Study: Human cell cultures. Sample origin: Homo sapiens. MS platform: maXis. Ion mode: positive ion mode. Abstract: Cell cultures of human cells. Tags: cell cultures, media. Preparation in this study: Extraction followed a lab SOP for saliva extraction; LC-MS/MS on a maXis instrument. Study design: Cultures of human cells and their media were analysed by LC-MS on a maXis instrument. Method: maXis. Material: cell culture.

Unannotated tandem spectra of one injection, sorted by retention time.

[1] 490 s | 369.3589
m/e	RelativeIntensity
123.121	18
134.108	12
159.127	15
161.130	20
172.126	6
175.158	9
189.162	40
191.176	9
199.158	14
218.215	9
233.207	15
243.210	4
251.147	3
287.283	19
310.116	10
341.172	13
346.183	14
355.078	17
367.273	10
367.344	9
369.355	100

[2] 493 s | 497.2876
m/e	RelativeIntensity
95.080	12
101.064	13
184.078	19
217.157	16
240.282	23
347.816	20
371.011	8
434.745	6
437.171	15
441.223	37
451.779	11
452.460	18
457.236	17
472.092	11
495.237	4
497.280	100

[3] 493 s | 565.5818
m/e	RelativeIntensity
181.025	38
184.062	44
246.243	8
282.283	67
286.170	27
299.317	37
309.337	41
310.315	100
327.341	56
367.206	20
415.326	66
418.007	31
450.840	11
469.430	30
504.347	25
506.351	30
520.360	24
523.266	49
545.491	30
562.412	34

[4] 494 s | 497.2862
m/e	RelativeIntensity
104.112	89
111.120	53
209.013	65
245.023	53
278.096	33
309.121	100
323.226	41
323.311	10
353.000	47
356.141	59
376.736	13
378.725	45
398.304	28
417.378	36
438.166	45
441.223	47
441.259	48
478.335	47
495.283	61

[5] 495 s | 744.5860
m/e	RelativeIntensity
161.142	4
177.992	5
184.074	100
184.928	3
185.079	15
307.166	4
350.817	5
369.341	10
384.350	4
409.019	5
443.222	5
494.855	3
502.337	5
603.539	9
625.518	5
665.824	6
693.837	4
696.571	6
703.586	3
741.572	6
741.645	5
742.533	8

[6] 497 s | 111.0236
m/e	RelativeIntensity
97.008	92
98.961	43
100.015	100
109.073	8

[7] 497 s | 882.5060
m/e	RelativeIntensity
170.985	16
184.076	31
216.146	12
246.908	27
266.997	13
268.013	13
305.979	100
306.979	38
307.987	12
441.241	12
504.349	13
550.273	14
556.029	16
613.507	12
629.260	12
684.531	17
836.524	12
861.506	12
862.589	12
865.324	12
873.024	18
880.518	23

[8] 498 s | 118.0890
m/e	RelativeIntensity
116.973	14
118.090	100
118.126	18
118.476	7

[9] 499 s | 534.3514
m/e	RelativeIntensity
156.077	29
194.019	18
251.045	25
269.278	15
307.110	40
307.141	10
330.191	16
345.276	14
361.924	20
363.171	54
364.179	19
417.756	7
419.233	15
419.783	14
420.235	10
421.244	20
475.294	100
476.175	12
476.309	30
487.148	24
497.278	14
513.734	13

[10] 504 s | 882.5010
m/e	RelativeIntensity
147.079	25
184.068	20
246.900	16
283.009	14
284.007	14
305.981	100
306.981	18
392.218	13
407.166	18
441.240	15
504.372	27
517.322	14
581.329	14
582.311	24
587.528	15
616.266	23
641.201	14
683.538	15
752.322	14
766.004	18
863.336	13
880.469	14

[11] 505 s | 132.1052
m/e	RelativeIntensity
86.096	44
86.181	6
87.312	3
132.101	100

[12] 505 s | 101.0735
m/e	RelativeIntensity
100.048	9
100.110	10
100.509	14
101.070	100

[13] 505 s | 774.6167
m/e	RelativeIntensity
101.079	5
124.996	5
137.129	8
184.076	100
185.082	12
186.077	5
250.109	6
255.133	4
315.226	6
453.346	4
555.027	4
574.570	6
600.428	5
644.601	4
688.870	3
723.494	6
761.569	5
770.607	4
771.560	4
771.625	7
772.664	3
774.612	35

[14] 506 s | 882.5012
m/e	RelativeIntensity
211.040	16
284.025	15
284.983	12
289.990	14
305.979	88
306.984	27
309.180	24
367.942	12
405.289	13
432.185	17
492.187	12
501.826	12
542.272	20
556.115	13
562.233	12
576.084	17
579.745	17
652.472	11
728.516	15
739.191	14
862.177	12
882.495	100

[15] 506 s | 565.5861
m/e	RelativeIntensity
101.074	29
115.064	28
150.135	45
195.059	20
264.853	18
277.146	23
281.287	29
282.276	49
283.289	30
309.329	45
310.312	100
310.365	13
311.308	52
327.342	24
385.339	24
391.279	30
394.230	18
525.095	17
530.555	15
545.039	23
549.553	32
563.327	27

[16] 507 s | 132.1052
m/e	RelativeIntensity
86.100	100
87.067	11
87.254	14

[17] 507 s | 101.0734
m/e	RelativeIntensity
100.517	4
101.073	100

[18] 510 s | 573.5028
m/e	RelativeIntensity
164.918	25
221.102	27
253.028	27
393.333	12
401.997	17
407.109	20
415.187	20
455.178	20
526.337	21
571.258	8
571.390	8
571.516	19
573.495	100

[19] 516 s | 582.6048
m/e	RelativeIntensity
141.099	6
152.144	6
191.913	4
208.917	5
281.293	23
282.283	100
283.293	18
296.292	4
298.754	4
299.311	13
311.153	7
313.267	6
325.287	9
369.359	5
383.334	5
430.104	3
436.208	5
537.532	86
538.544	22
539.536	20
564.525	3
582.603	6

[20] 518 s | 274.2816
m/e	RelativeIntensity
171.973	86
192.900	100
255.017	94
257.104	59

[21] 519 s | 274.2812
m/e	RelativeIntensity
111.084	72
256.124	100

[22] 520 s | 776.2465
m/e	RelativeIntensity
167.056	22
184.076	67
223.065	49
225.041	19
266.998	22
281.051	32
285.013	34
297.082	24
299.062	64
341.011	28
355.069	86
356.073	25
359.033	35
360.035	17
371.100	100
372.094	22
373.096	21
429.086	21
430.096	20
445.120	51
503.113	18
774.607	27

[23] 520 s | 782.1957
m/e	RelativeIntensity
146.983	5
184.073	87
266.995	5
268.998	6
287.002	4
297.081	6
298.085	7
299.055	5
301.059	6
355.067	7
356.068	6
357.064	7
359.023	9
372.103	4
373.090	9
374.096	5
431.081	6
447.114	7
522.124	5
600.504	7
779.245	6
782.197	100

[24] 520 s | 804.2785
m/e	RelativeIntensity
132.109	16
184.073	100
185.014	12
259.020	10
299.057	16
337.191	9
341.025	9
469.086	9
599.492	14
613.511	8
623.471	9
624.579	7
625.526	8
675.373	7
677.392	7
723.400	12
749.506	8
782.587	10
800.742	13
801.698	8
802.528	9
804.290	21

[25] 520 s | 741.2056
m/e	RelativeIntensity
167.055	17
184.070	22
227.036	12
238.103	11
239.099	17
263.156	13
281.054	21
283.031	14
299.061	100
300.063	14
355.081	12
359.034	28
369.351	16
415.037	24
429.086	37
430.089	24
431.087	13
433.045	15
474.997	11
503.104	59
504.104	33
505.105	24

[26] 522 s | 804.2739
m/e	RelativeIntensity
101.073	8
104.110	8
161.055	5
184.073	100
190.905	7
265.189	7
277.146	6
284.998	9
311.288	7
327.130	6
369.368	11
439.323	6
600.484	4
622.612	6
623.507	7
639.446	5
722.405	7
753.663	6
768.598	6
797.702	5
800.616	10
804.265	4

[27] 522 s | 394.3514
m/e	RelativeIntensity
126.023	26
163.074	19
163.150	13
184.075	20
236.234	26
260.240	14
312.197	23
334.244	18
336.193	9
341.235	25
351.198	20
375.375	3
376.372	21
379.297	18
392.210	22
394.349	100

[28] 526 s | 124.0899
m/e	RelativeIntensity
84.044	3
118.940	2
124.088	100

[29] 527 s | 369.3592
m/e	RelativeIntensity
93.066	62
95.086	86
109.101	40
133.098	53
136.123	57
147.122	100
160.041	73
189.164	42
200.154	37
201.114	50
205.156	50
213.164	59
216.192	76
237.107	42
250.254	38
299.302	52
310.157	57
321.170	38
326.123	65
355.319	42
367.231	50
367.334	54

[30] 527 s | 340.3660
m/e	RelativeIntensity
116.110	100
133.074	66
167.045	79
200.770	35
205.040	21
237.090	90
312.243	90

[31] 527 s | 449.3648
m/e	RelativeIntensity
124.088	19
151.160	29
237.124	24
261.183	15
305.112	18
387.193	14
387.223	13
433.232	5
447.355	43
449.359	100

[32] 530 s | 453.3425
m/e	RelativeIntensity
101.079	100
126.136	78
178.118	82
187.030	70
193.193	73
194.202	65
213.188	55
237.990	59
248.027	53
251.014	57
251.201	87
271.064	73
284.079	65
288.065	69

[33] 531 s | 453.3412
m/e	RelativeIntensity
87.064	61
108.092	47
109.098	48
153.086	34
187.041	100
188.043	34
254.184	42
269.999	10
278.190	47
327.273	36
369.201	8
371.233	50
377.219	26
378.132	24
393.248	34
414.272	20
448.383	11
451.241	36

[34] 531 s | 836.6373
m/e	RelativeIntensity
184.075	100
185.071	6
211.041	2
420.110	5
475.004	2
519.507	3
596.505	2
651.531	2
738.794	2
814.489	4
817.632	2
832.576	4
833.570	8
834.234	3
834.615	8

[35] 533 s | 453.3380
m/e	RelativeIntensity
142.896	10
187.038	100
302.824	39
339.279	32
355.163	42
451.189	36
451.242	53
451.293	23
451.388	42

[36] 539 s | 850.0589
m/e	RelativeIntensity
163.159	20
225.055	21
239.104	24
267.003	23
267.015	29
268.001	38
281.047	31
285.018	75
297.086	59
299.065	84
301.065	26
341.032	26
355.066	100
356.068	51
359.026	69
371.098	70
372.098	27
429.092	40
431.086	32
445.107	48
578.164	22
808.018	46

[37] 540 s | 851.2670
m/e	RelativeIntensity
223.064	19
224.067	12
225.044	14
267.004	13
281.051	20
285.012	25
299.063	62
300.067	17
301.062	11
341.019	14
355.070	100
356.073	40
357.072	25
359.035	19
360.027	13
371.103	68
372.102	32
373.088	16
373.116	17
429.086	16
445.126	38
519.137	23

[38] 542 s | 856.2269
m/e	RelativeIntensity
160.120	33
173.985	36
224.066	31
281.172	36
285.007	30
286.007	46
305.014	38
305.993	51
344.020	36
355.066	63
356.081	39
360.034	100
371.104	69
373.088	29
430.102	42
431.090	29
435.044	45
447.094	74
797.584	38
853.236	38
853.591	32
854.316	33

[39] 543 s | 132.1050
m/e	RelativeIntensity
86.099	54
100.513	13
132.103	100

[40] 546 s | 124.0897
m/e	RelativeIntensity
123.092	14
123.963	5
124.037	6
124.088	100

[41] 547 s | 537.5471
m/e	RelativeIntensity
112.999	6
134.978	6
138.067	5
203.056	6
262.250	5
265.110	5
281.251	7
281.302	12
282.280	100
283.284	14
284.275	6
299.305	25
300.308	6
307.164	5
371.114	9
475.340	5
492.490	5
497.282	5
499.372	6
500.525	5
535.332	5
535.379	4

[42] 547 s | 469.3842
m/e	RelativeIntensity
87.059	97
287.173	88
293.137	34
297.119	100
329.951	43
333.293	14
407.230	62
421.245	49
463.987	52
467.240	54

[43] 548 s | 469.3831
m/e	RelativeIntensity
271.199	70
295.893	72
300.067	63
315.923	100
451.361	19

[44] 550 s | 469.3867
m/e	RelativeIntensity
219.098	100
284.171	60
287.172	90
302.111	86
352.811	48
363.195	78
466.503	85
467.271	71

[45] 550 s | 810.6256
m/e	RelativeIntensity
181.786	6
183.063	5
184.074	100
185.080	7
188.165	6
321.235	4
409.389	4
465.314	4
565.337	3
571.459	5
614.627	3
625.518	8
626.504	4
641.370	2
643.550	5
645.490	3
806.725	4
807.370	5
807.589	9
807.645	2
808.590	14
808.728	4

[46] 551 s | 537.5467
m/e	RelativeIntensity
82.947	9
112.088	7
198.993	7
237.101	7
261.179	9
281.281	17
282.281	100
283.284	48
284.293	9
299.304	28
300.309	8
309.167	11
387.149	9
420.244	12
421.227	7
423.035	7
451.247	8
477.286	7
518.490	8
518.524	8
523.001	8
535.062	9

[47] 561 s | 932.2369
m/e	RelativeIntensity
225.040	7
226.071	6
240.984	8
269.999	5
286.007	8
291.150	8
299.052	5
355.071	6
357.054	5
372.086	10
433.079	5
447.120	6
449.107	5
501.239	6
579.129	7
740.708	5
928.253	6
929.222	100
929.336	5
930.225	87
930.481	5
932.224	60

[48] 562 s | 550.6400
m/e	RelativeIntensity
193.016	38
255.962	8
268.290	17
298.359	100
351.198	31
363.238	15
371.096	25
393.278	32
435.229	29
475.162	38
513.505	40
534.484	32
547.503	27
548.353	21
548.420	25
548.602	38

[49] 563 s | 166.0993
m/e	RelativeIntensity
84.042	17
120.080	18
124.088	7
125.079	20
166.097	100

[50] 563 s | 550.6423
m/e	RelativeIntensity
237.109	25
279.229	23
298.340	100
307.171	37
310.309	21
347.074	22
385.215	38
386.176	22
393.287	22
418.256	15
436.245	30
466.981	20
481.257	30
506.890	12
515.530	7
526.979	19
527.963	37
528.476	27
536.992	17
546.009	5
546.832	14
548.419	26

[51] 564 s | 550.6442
m/e	RelativeIntensity
101.073	89
114.137	77
226.198	57
241.212	34
283.280	85
295.259	65
298.341	65
344.342	50
381.180	41
383.194	26
387.164	39
403.175	63
414.342	33
418.288	43
434.248	34
477.351	29
513.494	26
536.983	100
543.946	37
547.400	70
547.504	50
548.318	30

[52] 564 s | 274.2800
m/e	RelativeIntensity
109.081	27
151.108	33
153.170	6
214.235	20
274.276	100

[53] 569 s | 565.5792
m/e	RelativeIntensity
168.047	28
210.128	20
238.109	21
281.303	38
282.278	100
283.293	22
295.161	17
299.307	83
308.293	22
309.308	20
310.305	90
311.293	14
328.331	19
476.360	20
492.339	20
546.526	31
548.529	35
562.501	16
563.364	21
563.450	48
563.487	17
563.535	21

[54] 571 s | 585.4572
m/e	RelativeIntensity
217.056	14
238.129	14
238.228	15
251.971	3
264.279	17
273.136	20
344.707	8
361.189	9
369.348	15
383.209	16
459.122	7
520.505	14
529.383	12
582.506	11
585.454	100

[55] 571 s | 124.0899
m/e	RelativeIntensity
123.089	13
124.089	100

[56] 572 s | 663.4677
m/e	RelativeIntensity
149.894	12
203.144	17
207.218	13
251.047	13
278.217	11
327.074	46
349.137	19
369.351	28
379.190	12
382.383	20
383.137	64
384.138	28
439.204	89
440.208	23
495.269	100
496.270	68
497.272	15
551.315	90
552.330	52
607.396	66
608.399	22
622.019	19

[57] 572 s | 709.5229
m/e	RelativeIntensity
127.079	7
327.079	19
328.084	7
369.335	6
383.145	21
384.142	7
419.297	7
439.208	45
440.214	13
495.268	63
496.264	32
497.280	8
551.289	9
551.331	46
552.339	21
607.390	28
608.392	10
609.396	11
663.452	100
664.444	22
665.456	17
707.156	6

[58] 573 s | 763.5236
m/e	RelativeIntensity
100.121	6
100.887	6
101.072	100
102.077	11
184.074	51
185.079	12
269.267	3
355.074	3
364.252	2
393.221	6
427.155	6
434.240	3
495.256	3
497.262	3
663.463	6
760.575	26
761.530	3
761.578	4
761.656	3

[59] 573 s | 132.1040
m/e	RelativeIntensity
87.101	31
132.102	100

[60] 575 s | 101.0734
m/e	RelativeIntensity
83.086	16
101.073	100

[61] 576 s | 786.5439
m/e	RelativeIntensity
123.095	6
124.089	100
125.087	40
126.069	6
128.141	5
184.076	14
327.044	5
425.316	6
439.198	9
495.269	10
496.280	8
498.303	5
551.343	5
552.316	5
607.394	9
608.390	5
663.453	25
664.441	10
665.462	8
769.662	5
783.432	4
783.574	5

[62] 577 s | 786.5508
m/e	RelativeIntensity
121.064	7
122.092	10
123.092	6
124.087	100
125.082	45
126.064	16
184.071	7
251.057	8
327.075	13
337.156	10
399.137	7
495.268	11
496.270	6
551.310	5
607.380	8
608.375	6
663.438	18
664.464	12
778.272	5
782.547	7
783.578	6
783.650	6

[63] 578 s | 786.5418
m/e	RelativeIntensity
122.069	3
123.111	5
124.088	100
125.083	31
126.065	7
179.062	3
184.074	9
185.078	6
198.046	3
281.213	4
383.151	5
439.202	6
440.219	3
495.263	14
551.337	7
607.387	9
608.393	6
663.443	16
664.460	13
769.396	3
783.593	5
784.215	4
